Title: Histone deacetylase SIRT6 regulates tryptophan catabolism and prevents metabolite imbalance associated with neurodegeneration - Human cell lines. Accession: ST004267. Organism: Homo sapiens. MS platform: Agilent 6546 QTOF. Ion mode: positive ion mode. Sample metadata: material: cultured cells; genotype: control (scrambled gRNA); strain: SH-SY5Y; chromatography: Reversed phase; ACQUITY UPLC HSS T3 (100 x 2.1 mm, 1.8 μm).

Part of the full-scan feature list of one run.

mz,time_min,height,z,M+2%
635.411,16.18,4.3e4,-,-
549.374,16.18,2.7e4,-,-
544.419,16.18,2.4e4,1,-
368.315,16.20,1.1e5,1,-
500.393,16.20,8.3e4,1,-
433.271,16.20,5.1e4,1,-
389.245,16.20,2.6e4,1,-
477.297,16.20,1.3e4,-,-
572.462,16.22,4.5e4,1,-
351.288,16.22,2.1e4,-,-
592.389,16.22,1.9e4,1,-
723.464,16.22,1.7e4,1,-
547.359,16.24,6.4e4,-,-
679.437,16.26,2.9e4,1,18
687.543,16.26,1.4e4,-,-
445.339,16.28,6.9e4,1,-
377.325,16.28,6.6e4,1,-
415.281,16.28,5.0e4,-,-
334.331,16.28,3.7e4,1,-
151.096,16.28,2.5e4,-,-
468.414,16.28,2.2e4,-,-
306.300,16.28,1.3e4,-,-
351.329,16.30,4.3e4,-,-
616.488,16.30,3.4e4,1,-
333.299,16.30,3.0e4,1,-
643.517,16.30,2.0e4,-,-
636.415,16.30,1.4e4,-,-
621.443,16.32,1.9e4,-,-
598.487,16.34,8.8e4,1,11
591.385,16.34,5.6e4,-,-
470.325,16.37,1.7e4,-,-
447.250,16.37,1.5e4,-,-
548.363,16.39,2.1e4,1,-
503.333,16.41,7.5e4,1,-
459.307,16.43,6.0e4,1,12
371.255,16.43,3.1e4,-,-
424.389,16.43,3.0e4,-,-
441.404,16.43,1.3e4,-,-
416.284,16.43,1.3e4,-,-
480.425,16.45,6.5e4,1,-
485.380,16.45,4.7e4,1,-
406.388,16.45,2.2e4,1,-
508.456,16.45,2.1e4,1,-
450.414,16.45,2.0e4,-,-
885.711,16.49,2.1e4,1,-
939.757,16.49,1.4e4,1,-
889.744,16.51,1.1e5,1,19
841.687,16.51,6.4e4,1,-
941.775,16.51,6.3e4,1,24
417.296,16.51,4.4e4,-,-
425.286,16.51,4.2e4,-,-
867.703,16.51,4.0e4,1,-
461.323,16.51,3.6e4,1,-
911.727,16.51,3.5e4,1,-
909.712,16.51,3.1e4,1,-
913.742,16.51,2.5e4,1,-
869.716,16.51,2.3e4,1,25
265.962,16.51,2.3e4,-,-
937.743,16.51,2.2e4,-,-
730.243,16.51,2.2e4,1,53
448.362,16.51,2.0e4,-,-
883.694,16.51,1.9e4,-,-
707.167,16.51,1.7e4,1,54
881.681,16.51,1.6e4,1,-
505.349,16.51,1.4e4,-,-
456.367,16.51,1.4e4,-,-
373.270,16.53,3.1e4,-,-
887.727,16.53,1.8e4,1,-
935.728,16.53,1.7e4,-,-
548.466,16.60,1.8e4,-,-
884.698,16.60,1.3e4,-,-
129.987,16.62,7.0e4,-,-
391.283,16.66,6.8e4,1,-
464.372,16.66,4.9e4,1,14
803.541,16.66,2.5e4,1,-
429.239,16.66,1.9e4,1,-
197.975,16.70,1.6e4,-,-
535.468,16.72,7.8e4,1,13
284.910,16.72,1.3e4,-,-
270.279,16.74,5.8e4,-,-
441.354,16.76,3.1e4,1,-
464.429,16.76,2.6e4,1,-
907.697,16.78,1.4e4,-,-
365.887,16.78,1.4e4,-,-
416.372,16.80,5.9e4,1,-
760.577,16.82,2.0e4,1,-
765.530,16.82,1.4e4,1,-
236.985,16.85,1.4e4,-,-
716.550,16.87,5.4e4,1,13
582.205,16.89,4.7e4,1,-
559.130,16.89,3.5e4,1,-
672.524,16.91,9.6e4,1,14
633.453,16.93,9.1e4,1,10
649.428,16.93,1.9e4,1,-
693.454,16.93,1.5e4,1,-
605.401,16.97,2.5e4,1,-
561.375,16.99,3.3e4,1,-
325.271,17.01,5.6e4,1,-
429.297,17.01,2.4e4,-,-
364.341,17.03,8.1e4,-,-
464.430,17.03,3.6e4,1,-
517.349,17.03,3.2e4,1,14
473.323,17.03,2.7e4,1,-
391.341,17.03,1.8e4,-,-
508.455,17.03,1.4e4,1,-
764.572,17.08,1.5e4,1,-
744.581,17.10,1.8e4,1,-
677.479,17.12,5.7e4,1,-
763.515,17.12,3.1e4,1,-
700.556,17.14,4.4e4,1,-
397.328,17.14,1.4e4,-,-
420.404,17.16,6.4e4,1,-
656.529,17.18,1.1e5,1,12
171.185,17.20,7.5e4,1,-
186.221,17.20,4.4e4,-,-
516.425,17.22,3.7e4,1,-
740.637,17.22,1.5e4,1,-
265.084,17.22,1.5e4,-,-
558.544,17.24,7.3e4,1,19
348.346,17.24,6.8e4,1,-
240.180,17.24,6.5e4,1,-
598.487,17.24,6.3e4,1,11
908.788,17.24,5.0e4,1,-
237.053,17.24,4.7e4,1,-
304.299,17.24,4.4e4,-,-
642.513,17.24,3.8e4,1,-
930.773,17.24,3.5e4,1,-
227.025,17.24,2.9e4,-,-
686.540,17.24,2.4e4,1,-
950.799,17.24,2.2e4,-,-
118.123,17.24,2.0e4,-,-
850.746,17.24,1.9e4,1,47
876.762,17.24,1.7e4,-,-
328.232,17.24,1.5e4,-,-
948.788,17.24,1.5e4,1,-
925.814,17.24,1.5e4,1,-
840.684,17.24,1.5e4,-,-
947.798,17.24,1.5e4,1,70
792.704,17.24,1.4e4,-,-
862.746,17.24,1.4e4,1,-
730.565,17.24,1.4e4,-,-
738.667,17.24,1.4e4,-,-
836.729,17.24,1.3e4,1,-
203.949,17.24,1.3e4,-,-
710.643,17.26,1.1e5,1,23
59.060,17.26,1.1e5,-,-
964.851,17.26,1.1e5,1,30
554.461,17.26,1.0e5,1,9
892.792,17.26,8.4e4,1,19
934.803,17.26,8.1e4,1,-
932.788,17.26,7.8e4,1,-
936.818,17.26,6.2e4,1,-
467.412,17.26,6.0e4,-,-
960.819,17.26,4.9e4,1,-
906.773,17.26,4.9e4,1,-
544.456,17.26,4.8e4,1,-
489.356,17.26,4.4e4,1,-
910.803,17.26,4.2e4,1,-
127.099,17.26,3.9e4,-,-
958.804,17.26,3.8e4,1,-
91.123,17.26,3.7e4,-,-
113.071,17.26,3.6e4,-,-
766.689,17.26,3.5e4,1,25
904.760,17.26,3.4e4,1,-
740.674,17.26,3.4e4,1,-
918.808,17.26,3.1e4,1,34
838.746,17.26,2.8e4,1,29
754.653,17.26,2.7e4,1,-
794.684,17.26,2.5e4,1,-
780.669,17.26,2.5e4,1,-
748.583,17.26,2.5e4,1,-
143.154,17.26,2.5e4,-,-
492.403,17.26,2.4e4,-,-
877.760,17.26,2.3e4,1,41
768.668,17.26,2.3e4,1,-
916.790,17.26,2.2e4,1,-
976.815,17.26,2.2e4,1,-
951.823,17.26,2.1e4,1,-
920.781,17.26,1.8e4,1,68
820.699,17.26,1.7e4,1,-
684.625,17.26,1.7e4,1,-
726.624,17.26,1.7e4,1,-
978.831,17.26,1.6e4,1,-
104.023,17.26,1.6e4,-,-
536.485,17.26,1.5e4,-,-
400.211,17.26,1.5e4,-,-
744.651,17.26,1.5e4,1,-
946.791,17.26,1.4e4,-,-
621.435,17.26,1.4e4,-,-
114.066,17.26,1.4e4,-,-
903.774,17.26,1.3e4,-,-
880.758,17.26,1.3e4,-,-
129.097,17.26,1.3e4,-,-
806.685,17.26,1.3e4,1,-
822.714,17.26,1.3e4,1,-
306.169,17.28,5.8e4,1,-
284.206,17.28,3.1e4,-,-
196.154,17.28,2.7e4,-,-
334.331,17.28,1.4e4,-,-
360.216,17.28,1.3e4,-,-
115.123,17.31,5.5e4,-,-
130.097,17.31,5.2e4,-,-
104.107,17.31,4.2e4,-,-
176.139,17.31,4.1e4,-,-
431.383,17.31,2.2e4,-,-
60.055,17.33,1.9e4,-,-
255.933,17.33,1.5e4,-,-
721.505,17.35,5.0e4,1,27
316.847,17.35,1.6e4,-,-
393.207,17.35,1.5e4,-,-
137.071,17.37,3.4e4,-,-
217.104,17.39,6.1e4,1,-
305.156,17.39,1.4e4,-,-
649.447,17.39,1.3e4,1,-
531.386,17.41,8.6e4,-,-
473.344,17.41,6.3e4,-,-
685.434,17.41,6.3e4,-,-
385.291,17.41,5.2e4,1,-
517.369,17.41,4.7e4,-,-
535.468,17.41,4.3e4,1,19
206.894,17.41,3.1e4,-,-
173.201,17.41,2.6e4,-,-
478.842,17.41,2.6e4,-,-
232.896,17.41,2.5e4,-,-
410.855,17.41,2.5e4,-,-
261.130,17.41,2.5e4,-,-
342.868,17.41,2.4e4,-,-
274.881,17.41,1.9e4,-,-
344.865,17.41,1.9e4,-,-
96.922,17.41,1.7e4,-,-
208.890,17.41,1.7e4,-,-
412.852,17.41,1.7e4,-,-
357.260,17.41,1.7e4,-,-
480.840,17.41,1.4e4,-,-
355.281,17.43,7.9e4,-,-
148.935,17.43,6.0e4,-,-
352.897,17.43,5.9e4,-,-
173.078,17.43,5.3e4,-,-
284.909,17.43,4.8e4,-,-
82.945,17.43,4.7e4,-,-
218.919,17.43,4.6e4,-,-
185.114,17.43,4.4e4,-,-
341.265,17.43,3.0e4,1,-
121.974,17.43,2.9e4,-,-
546.830,17.43,2.4e4,-,-
311.255,17.43,2.0e4,-,-
422.881,17.43,1.9e4,-,-
614.816,17.43,1.9e4,-,-
354.894,17.43,1.9e4,-,-
682.804,17.43,1.8e4,-,-
150.932,17.43,1.8e4,-,-
190.901,17.43,1.7e4,-,-
750.789,17.43,1.5e4,-,-
286.906,17.43,1.5e4,-,-
548.826,17.43,1.5e4,-,-
283.093,17.43,1.4e4,-,-
368.871,17.43,1.3e4,-,-
420.884,17.45,5.5e4,-,-
488.871,17.45,4.8e4,-,-
954.746,17.45,1.6e4,1,68
818.776,17.45,1.5e4,-,-
626.844,17.45,1.5e4,-,-
490.868,17.45,1.5e4,-,-
436.858,17.45,1.3e4,-,-
325.271,17.47,5.7e4,1,-
65.013,17.47,5.3e4,-,-
556.858,17.47,4.7e4,-,-
906.824,17.47,4.0e4,-,-
624.846,17.47,3.8e4,-,-
692.833,17.47,3.6e4,-,-
974.811,17.47,3.4e4,-,-
760.820,17.47,3.1e4,-,-
964.782,17.47,2.9e4,-,-
828.807,17.47,2.9e4,-,-
896.795,17.47,2.8e4,-,-
747.490,17.47,2.7e4,1,-
135.003,17.47,1.6e4,-,-
65.025,17.47,1.6e4,-,-
558.856,17.47,1.5e4,-,-
694.831,17.47,1.3e4,-,-
498.900,17.49,1.0e5,1,-
566.887,17.49,9.1e4,-,-
634.875,17.49,8.3e4,-,-
702.862,17.49,7.0e4,-,-
770.849,17.49,6.4e4,-,-
838.836,17.49,5.3e4,-,-
514.874,17.49,2.8e4,-,-
326.876,17.49,2.5e4,-,-
582.861,17.49,2.4e4,-,-
650.848,17.49,2.1e4,-,-
718.836,17.49,2.1e4,-,-
786.823,17.49,2.0e4,-,-
854.810,17.49,1.9e4,-,-
922.797,17.49,1.8e4,-,-
990.784,17.49,1.8e4,-,-
938.759,17.49,1.6e4,-,-
666.814,17.49,1.3e4,-,-
598.827,17.49,1.3e4,-,-
106.950,17.51,9.2e4,-,-
242.925,17.51,8.0e4,-,-
79.989,17.51,7.3e4,-,-
701.408,17.51,6.5e4,1,17
378.899,17.51,3.9e4,-,-
446.887,17.51,3.6e4,-,-
174.938,17.51,3.4e4,-,-
310.912,17.51,3.2e4,-,-
385.271,17.51,2.1e4,-,-
162.907,17.51,1.9e4,-,-
201.232,17.51,1.9e4,-,-
462.852,17.51,1.7e4,-,-
530.839,17.51,1.5e4,-,-
341.244,17.51,1.4e4,-,-
284.331,17.53,8.5e4,1,-
165.113,17.53,3.7e4,-,-
102.074,17.53,1.9e4,-,-
210.148,17.53,1.7e4,-,-
101.078,17.53,1.7e4,-,-
108.081,17.53,1.4e4,-,-
158.096,17.53,1.3e4,-,-
177.134,17.56,1.0e5,1,-
59.060,17.56,1.0e5,-,-
452.393,17.56,9.0e4,1,-
851.464,17.56,8.4e4,1,-
312.362,17.56,7.9e4,1,-
141.113,17.56,6.7e4,-,-
364.341,17.56,5.3e4,1,-
176.139,17.56,5.1e4,1,17
131.037,17.56,5.0e4,-,-
855.497,17.56,5.0e4,-,-
879.496,17.56,4.7e4,1,-
919.451,17.56,3.4e4,1,23
881.511,17.56,3.4e4,1,-
157.108,17.56,3.4e4,-,-
194.153,17.56,3.2e4,-,-
874.542,17.56,2.4e4,1,-
825.448,17.56,2.4e4,1,-
931.526,17.56,2.3e4,1,-
877.479,17.56,2.3e4,1,-
258.279,17.56,2.0e4,-,-
174.017,17.56,1.8e4,-,-
600.466,17.56,1.8e4,1,-
672.524,17.56,1.7e4,-,-
298.346,17.56,1.7e4,-,-
133.034,17.56,1.5e4,-,-
901.479,17.56,1.4e4,1,-
112.050,17.56,1.4e4,-,-
903.493,17.56,1.4e4,-,-
824.526,17.58,1.0e5,1,-
408.367,17.58,9.9e4,1,-
496.419,17.58,8.5e4,1,-
257.147,17.58,8.4e4,-,-
540.446,17.58,6.9e4,1,-
526.430,17.58,6.0e4,1,-
139.050,17.58,5.4e4,-,-
584.472,17.58,4.5e4,-,-
350.326,17.58,3.4e4,1,-
850.542,17.58,3.3e4,1,-
614.482,17.58,3.1e4,1,-
798.510,17.58,2.7e4,1,-
852.557,17.58,2.6e4,1,-
876.556,17.58,2.4e4,1,-
857.661,17.58,2.3e4,1,-
680.478,17.58,2.3e4,1,-
987.438,17.58,2.1e4,1,-
905.592,17.58,1.9e4,-,-
253.140,17.58,1.6e4,-,-
208.055,17.58,1.6e4,-,-
703.537,17.58,1.4e4,1,-
482.404,17.60,8.0e4,1,-
438.378,17.60,7.6e4,1,-
394.352,17.60,6.4e4,1,-
570.456,17.60,4.7e4,1,-
194.117,17.60,4.5e4,-,-
720.552,17.60,4.0e4,1,-
424.362,17.60,3.7e4,-,-
512.414,17.60,3.4e4,-,-
628.498,17.60,2.9e4,1,-
380.336,17.60,2.9e4,1,-
556.440,17.60,2.5e4,1,-
658.508,17.60,2.1e4,1,-
151.096,17.60,1.5e4,-,-
760.583,17.60,1.4e4,-,-
336.310,17.60,1.3e4,-,-
931.734,17.62,4.8e4,1,27
468.388,17.62,4.2e4,1,-
905.718,17.62,3.3e4,1,27
123.091,17.62,2.6e4,-,-
957.750,17.62,2.1e4,1,39
195.122,17.62,2.1e4,-,-
196.154,17.62,1.6e4,-,-
272.258,17.64,4.8e4,-,-
890.748,17.64,3.5e4,1,-
294.240,17.64,2.4e4,-,-
113.107,17.64,1.6e4,-,-
368.424,17.64,1.5e4,-,-
310.214,17.64,1.3e4,-,-
120.065,17.66,4.5e4,-,-
725.507,17.66,4.0e4,-,-
828.473,17.66,1.5e4,-,-
147.983,17.66,1.3e4,-,-
